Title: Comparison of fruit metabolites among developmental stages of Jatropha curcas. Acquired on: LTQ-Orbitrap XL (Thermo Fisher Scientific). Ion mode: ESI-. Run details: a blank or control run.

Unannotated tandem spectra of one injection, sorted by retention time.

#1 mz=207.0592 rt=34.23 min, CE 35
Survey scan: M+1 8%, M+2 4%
VERY STRONG (over 70%): m/z 173.1015
STRONG (30 to 70%): m/z 74.0447
MEDIUM (10 to 30%): m/z 161.0824
WEAK (up to 10%): m/z 189.0529

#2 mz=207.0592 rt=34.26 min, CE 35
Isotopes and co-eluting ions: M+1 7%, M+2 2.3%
VERY STRONG (over 70%): m/z 173.1480
STRONG (30 to 70%): m/z 74.0129
MEDIUM (10 to 30%): m/z 161.0921
WEAK (up to 10%): m/z 189.1046

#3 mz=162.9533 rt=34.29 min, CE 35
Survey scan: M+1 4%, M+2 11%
VERY STRONG (over 70%): m/z 124.9299 127.0497
MEDIUM (10 to 30%): m/z 119.0752
WEAK (up to 10%): m/z 135.0186 142.8673

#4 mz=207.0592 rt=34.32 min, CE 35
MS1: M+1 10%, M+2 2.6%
VERY STRONG (over 70%): m/z 173.0343
STRONG (30 to 70%): m/z 74.0321
MEDIUM (10 to 30%): m/z 161.0399 189.1643

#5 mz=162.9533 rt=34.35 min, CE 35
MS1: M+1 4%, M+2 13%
VERY STRONG (over 70%): m/z 126.9557
STRONG (30 to 70%): m/z 125.0161
MEDIUM (10 to 30%): m/z 119.0189

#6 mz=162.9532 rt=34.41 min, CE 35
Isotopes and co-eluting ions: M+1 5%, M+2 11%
VERY STRONG (over 70%): m/z 127.0592
STRONG (30 to 70%): m/z 125.0617
WEAK (up to 10%): m/z 99.9761 120.8774

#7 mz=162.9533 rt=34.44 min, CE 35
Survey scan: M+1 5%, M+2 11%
VERY STRONG (over 70%): m/z 125.0168 127.0126
WEAK (up to 10%): m/z 119.1253

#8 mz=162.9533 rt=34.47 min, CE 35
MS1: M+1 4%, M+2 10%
VERY STRONG (over 70%): m/z 125.0443
STRONG (30 to 70%): m/z 126.9870
MEDIUM (10 to 30%): m/z 119.0014
WEAK (up to 10%): m/z 101.0139 145.1173

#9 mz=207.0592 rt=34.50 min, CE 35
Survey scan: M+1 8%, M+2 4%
VERY STRONG (over 70%): m/z 173.1022
MEDIUM (10 to 30%): m/z 161.0588
WEAK (up to 10%): m/z 189.0860

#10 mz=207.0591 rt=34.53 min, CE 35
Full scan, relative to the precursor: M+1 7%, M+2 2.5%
VERY STRONG (over 70%): m/z 173.1176
STRONG (30 to 70%): m/z 74.0096
MEDIUM (10 to 30%): m/z 161.1506 189.1767
WEAK (up to 10%): m/z 84.0053

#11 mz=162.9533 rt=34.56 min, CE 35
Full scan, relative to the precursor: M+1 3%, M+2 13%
VERY STRONG (over 70%): m/z 125.0259 127.0885
MEDIUM (10 to 30%): m/z 145.0888
WEAK (up to 10%): m/z 120.0792 128.0026

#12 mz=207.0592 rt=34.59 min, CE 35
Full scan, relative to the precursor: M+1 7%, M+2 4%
VERY STRONG (over 70%): m/z 173.0636
STRONG (30 to 70%): m/z 73.9673
MEDIUM (10 to 30%): m/z 161.1274 189.0562

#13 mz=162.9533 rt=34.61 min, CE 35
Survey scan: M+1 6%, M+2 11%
VERY STRONG (over 70%): m/z 125.0757 127.0488
WEAK (up to 10%): m/z 119.0320

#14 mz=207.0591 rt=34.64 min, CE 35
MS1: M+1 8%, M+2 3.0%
VERY STRONG (over 70%): m/z 173.0504
STRONG (30 to 70%): m/z 73.9912
MEDIUM (10 to 30%): m/z 161.1055
WEAK (up to 10%): m/z 189.0583

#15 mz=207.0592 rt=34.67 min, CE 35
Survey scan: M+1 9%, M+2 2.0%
VERY STRONG (over 70%): m/z 173.0177
STRONG (30 to 70%): m/z 73.9612
MEDIUM (10 to 30%): m/z 161.1411
WEAK (up to 10%): m/z 189.1893

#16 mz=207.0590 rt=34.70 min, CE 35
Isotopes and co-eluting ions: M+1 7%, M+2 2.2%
VERY STRONG (over 70%): m/z 173.0303
STRONG (30 to 70%): m/z 74.0425
MEDIUM (10 to 30%): m/z 161.0842
WEAK (up to 10%): m/z 189.0153

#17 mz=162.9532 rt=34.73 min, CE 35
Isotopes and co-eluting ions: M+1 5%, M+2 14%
VERY STRONG (over 70%): m/z 124.9929 127.0306
MEDIUM (10 to 30%): m/z 145.0655

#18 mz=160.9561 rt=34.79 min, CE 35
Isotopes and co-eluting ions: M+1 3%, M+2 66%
VERY STRONG (over 70%): m/z 125.0405
MEDIUM (10 to 30%): m/z 131.1437
WEAK (up to 10%): m/z 89.0540 97.1197 101.0228 113.0065

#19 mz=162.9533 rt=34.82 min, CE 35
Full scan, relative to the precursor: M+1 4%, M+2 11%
VERY STRONG (over 70%): m/z 125.0671 127.0168
WEAK (up to 10%): m/z 119.1378

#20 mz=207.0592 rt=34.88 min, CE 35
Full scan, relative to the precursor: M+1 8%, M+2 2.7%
VERY STRONG (over 70%): m/z 173.1249
STRONG (30 to 70%): m/z 74.0438
MEDIUM (10 to 30%): m/z 161.0925 189.0605

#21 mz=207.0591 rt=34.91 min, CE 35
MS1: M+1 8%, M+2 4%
VERY STRONG (over 70%): m/z 173.0789
STRONG (30 to 70%): m/z 74.0756
MEDIUM (10 to 30%): m/z 161.1031 189.0941
WEAK (up to 10%): m/z 134.1288 163.0610

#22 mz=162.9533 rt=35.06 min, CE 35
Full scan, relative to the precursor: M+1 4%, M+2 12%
VERY STRONG (over 70%): m/z 125.0294 127.0242
MEDIUM (10 to 30%): m/z 118.9974
WEAK (up to 10%): m/z 135.0772

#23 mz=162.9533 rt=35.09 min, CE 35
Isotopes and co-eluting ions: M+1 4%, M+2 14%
VERY STRONG (over 70%): m/z 125.0335
STRONG (30 to 70%): m/z 126.9498
MEDIUM (10 to 30%): m/z 119.1343 162.9541
WEAK (up to 10%): m/z 135.0050

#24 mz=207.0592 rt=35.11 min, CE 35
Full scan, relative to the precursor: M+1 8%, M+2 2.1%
VERY STRONG (over 70%): m/z 173.0321
STRONG (30 to 70%): m/z 73.9721
MEDIUM (10 to 30%): m/z 161.0743 189.1820

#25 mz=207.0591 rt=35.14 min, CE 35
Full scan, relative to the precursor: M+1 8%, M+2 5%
VERY STRONG (over 70%): m/z 173.1304
STRONG (30 to 70%): m/z 74.0586
MEDIUM (10 to 30%): m/z 161.0355 189.0548

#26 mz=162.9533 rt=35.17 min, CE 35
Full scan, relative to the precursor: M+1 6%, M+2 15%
VERY STRONG (over 70%): m/z 124.9979 126.9724
WEAK (up to 10%): m/z 135.1323

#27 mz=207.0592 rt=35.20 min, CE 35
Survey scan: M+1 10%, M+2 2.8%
VERY STRONG (over 70%): m/z 173.1726
STRONG (30 to 70%): m/z 73.9793
MEDIUM (10 to 30%): m/z 161.0677 189.1446

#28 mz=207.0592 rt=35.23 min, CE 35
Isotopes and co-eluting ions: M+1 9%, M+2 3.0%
VERY STRONG (over 70%): m/z 173.1121
STRONG (30 to 70%): m/z 73.9684
MEDIUM (10 to 30%): m/z 161.0516
WEAK (up to 10%): m/z 189.1263

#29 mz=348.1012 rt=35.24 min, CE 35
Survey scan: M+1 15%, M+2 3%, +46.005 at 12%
VERY STRONG (over 70%): m/z 207.1257 304.0424

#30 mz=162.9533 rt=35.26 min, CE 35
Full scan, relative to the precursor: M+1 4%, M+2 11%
VERY STRONG (over 70%): m/z 125.0098 127.0023
WEAK (up to 10%): m/z 135.1102

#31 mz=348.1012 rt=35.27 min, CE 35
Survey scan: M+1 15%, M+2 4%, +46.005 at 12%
VERY STRONG (over 70%): m/z 207.0615 304.0773

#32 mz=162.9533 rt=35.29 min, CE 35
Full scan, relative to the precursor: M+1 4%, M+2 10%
VERY STRONG (over 70%): m/z 125.0085 126.8957
WEAK (up to 10%): m/z 62.0164 132.8954 144.9352

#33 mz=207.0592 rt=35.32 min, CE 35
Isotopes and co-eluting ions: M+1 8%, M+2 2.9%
VERY STRONG (over 70%): m/z 173.0543
STRONG (30 to 70%): m/z 73.9999
MEDIUM (10 to 30%): m/z 161.0054
WEAK (up to 10%): m/z 189.0778

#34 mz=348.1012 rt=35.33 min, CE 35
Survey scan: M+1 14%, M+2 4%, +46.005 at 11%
VERY STRONG (over 70%): m/z 207.0665 304.0980

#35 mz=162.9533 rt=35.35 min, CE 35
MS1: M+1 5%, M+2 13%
VERY STRONG (over 70%): m/z 124.9328
STRONG (30 to 70%): m/z 127.0103
MEDIUM (10 to 30%): m/z 119.1163
WEAK (up to 10%): m/z 144.9158

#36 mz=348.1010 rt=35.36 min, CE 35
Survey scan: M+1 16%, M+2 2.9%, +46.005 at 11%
VERY STRONG (over 70%): m/z 207.0706 304.0248

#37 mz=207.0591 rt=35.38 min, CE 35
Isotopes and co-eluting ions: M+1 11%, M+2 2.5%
VERY STRONG (over 70%): m/z 173.0536
STRONG (30 to 70%): m/z 74.0329
MEDIUM (10 to 30%): m/z 161.0887
WEAK (up to 10%): m/z 189.0686

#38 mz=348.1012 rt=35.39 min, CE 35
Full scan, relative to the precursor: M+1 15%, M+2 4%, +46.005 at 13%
VERY STRONG (over 70%): m/z 207.0431 304.0803

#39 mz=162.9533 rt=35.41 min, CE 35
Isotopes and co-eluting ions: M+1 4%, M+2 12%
VERY STRONG (over 70%): m/z 125.0158 127.0661
MEDIUM (10 to 30%): m/z 119.1086

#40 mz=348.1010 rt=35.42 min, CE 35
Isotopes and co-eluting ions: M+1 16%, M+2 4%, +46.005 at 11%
VERY STRONG (over 70%): m/z 207.0260 304.0468

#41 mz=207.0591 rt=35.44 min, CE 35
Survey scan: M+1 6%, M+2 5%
VERY STRONG (over 70%): m/z 173.1246
STRONG (30 to 70%): m/z 73.9877
MEDIUM (10 to 30%): m/z 161.0724
WEAK (up to 10%): m/z 189.0695

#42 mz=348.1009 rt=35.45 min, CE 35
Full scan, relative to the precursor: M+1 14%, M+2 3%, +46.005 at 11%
VERY STRONG (over 70%): m/z 207.0768 304.1319

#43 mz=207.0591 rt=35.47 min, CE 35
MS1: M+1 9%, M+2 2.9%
VERY STRONG (over 70%): m/z 173.1086
STRONG (30 to 70%): m/z 74.0488
MEDIUM (10 to 30%): m/z 160.9759
WEAK (up to 10%): m/z 188.9928

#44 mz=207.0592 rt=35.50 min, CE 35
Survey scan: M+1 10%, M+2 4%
VERY STRONG (over 70%): m/z 173.1120
STRONG (30 to 70%): m/z 74.0085
MEDIUM (10 to 30%): m/z 161.1372
WEAK (up to 10%): m/z 189.1059

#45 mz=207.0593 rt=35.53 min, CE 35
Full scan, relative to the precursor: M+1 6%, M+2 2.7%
VERY STRONG (over 70%): m/z 173.0804
STRONG (30 to 70%): m/z 74.0511
MEDIUM (10 to 30%): m/z 161.1222
WEAK (up to 10%): m/z 189.0025

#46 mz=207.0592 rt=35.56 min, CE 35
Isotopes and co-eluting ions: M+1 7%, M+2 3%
VERY STRONG (over 70%): m/z 173.1385
STRONG (30 to 70%): m/z 73.9928
MEDIUM (10 to 30%): m/z 161.1164 189.1882

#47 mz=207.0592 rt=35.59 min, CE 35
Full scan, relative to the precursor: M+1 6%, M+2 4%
VERY STRONG (over 70%): m/z 173.0598
STRONG (30 to 70%): m/z 74.0639
MEDIUM (10 to 30%): m/z 161.0747
WEAK (up to 10%): m/z 163.0570 189.0798

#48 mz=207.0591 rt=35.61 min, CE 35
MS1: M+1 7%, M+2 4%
VERY STRONG (over 70%): m/z 173.1669
STRONG (30 to 70%): m/z 73.9988
MEDIUM (10 to 30%): m/z 161.0899
WEAK (up to 10%): m/z 133.9777 189.0461

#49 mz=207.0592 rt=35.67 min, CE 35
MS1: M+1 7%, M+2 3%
VERY STRONG (over 70%): m/z 173.0909
STRONG (30 to 70%): m/z 74.0351
MEDIUM (10 to 30%): m/z 161.0284 189.0333
WEAK (up to 10%): m/z 134.0356

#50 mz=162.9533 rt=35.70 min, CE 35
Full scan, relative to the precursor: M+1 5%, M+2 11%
VERY STRONG (over 70%): m/z 125.0563 127.0535
WEAK (up to 10%): m/z 119.1095

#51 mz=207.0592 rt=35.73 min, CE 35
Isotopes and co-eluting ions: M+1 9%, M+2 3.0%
VERY STRONG (over 70%): m/z 173.1141
STRONG (30 to 70%): m/z 74.0322
MEDIUM (10 to 30%): m/z 161.1303
WEAK (up to 10%): m/z 189.1450

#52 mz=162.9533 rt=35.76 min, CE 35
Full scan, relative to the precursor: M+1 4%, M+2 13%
VERY STRONG (over 70%): m/z 125.0055 127.0425
WEAK (up to 10%): m/z 119.1345

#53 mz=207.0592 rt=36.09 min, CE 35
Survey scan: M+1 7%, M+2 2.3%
VERY STRONG (over 70%): m/z 173.1221
STRONG (30 to 70%): m/z 73.9940
MEDIUM (10 to 30%): m/z 161.0519 189.0972

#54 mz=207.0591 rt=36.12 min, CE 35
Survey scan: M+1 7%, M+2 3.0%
VERY STRONG (over 70%): m/z 173.1233
STRONG (30 to 70%): m/z 73.9360
MEDIUM (10 to 30%): m/z 161.1062
WEAK (up to 10%): m/z 189.1269

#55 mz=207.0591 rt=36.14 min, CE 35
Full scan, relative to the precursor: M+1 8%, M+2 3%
VERY STRONG (over 70%): m/z 173.0041
STRONG (30 to 70%): m/z 73.9689
MEDIUM (10 to 30%): m/z 161.1084
WEAK (up to 10%): m/z 189.1552

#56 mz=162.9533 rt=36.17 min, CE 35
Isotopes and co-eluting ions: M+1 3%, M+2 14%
VERY STRONG (over 70%): m/z 126.9685
STRONG (30 to 70%): m/z 125.0197
MEDIUM (10 to 30%): m/z 119.0303

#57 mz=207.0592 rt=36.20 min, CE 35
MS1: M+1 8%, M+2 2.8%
VERY STRONG (over 70%): m/z 173.0468
STRONG (30 to 70%): m/z 73.9798
MEDIUM (10 to 30%): m/z 161.1158
WEAK (up to 10%): m/z 84.0365 189.0738

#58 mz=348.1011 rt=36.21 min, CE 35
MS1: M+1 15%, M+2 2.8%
VERY STRONG (over 70%): m/z 207.0522 304.1408

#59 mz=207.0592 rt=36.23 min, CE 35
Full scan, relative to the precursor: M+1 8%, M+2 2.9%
VERY STRONG (over 70%): m/z 173.0581
STRONG (30 to 70%): m/z 74.0409
MEDIUM (10 to 30%): m/z 161.0758
WEAK (up to 10%): m/z 189.0725

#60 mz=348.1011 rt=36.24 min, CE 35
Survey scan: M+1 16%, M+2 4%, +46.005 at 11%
VERY STRONG (over 70%): m/z 207.0466 304.0865

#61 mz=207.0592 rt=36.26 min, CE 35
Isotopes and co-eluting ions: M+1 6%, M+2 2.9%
VERY STRONG (over 70%): m/z 173.1265
STRONG (30 to 70%): m/z 74.0414
MEDIUM (10 to 30%): m/z 161.1043 189.0099

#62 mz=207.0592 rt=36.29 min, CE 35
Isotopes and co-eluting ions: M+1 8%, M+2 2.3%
VERY STRONG (over 70%): m/z 173.1378
STRONG (30 to 70%): m/z 74.0442
MEDIUM (10 to 30%): m/z 161.1041 189.1188

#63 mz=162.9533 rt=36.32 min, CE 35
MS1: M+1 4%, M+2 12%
VERY STRONG (over 70%): m/z 126.9959
STRONG (30 to 70%): m/z 125.1126
WEAK (up to 10%): m/z 119.0575 145.0524
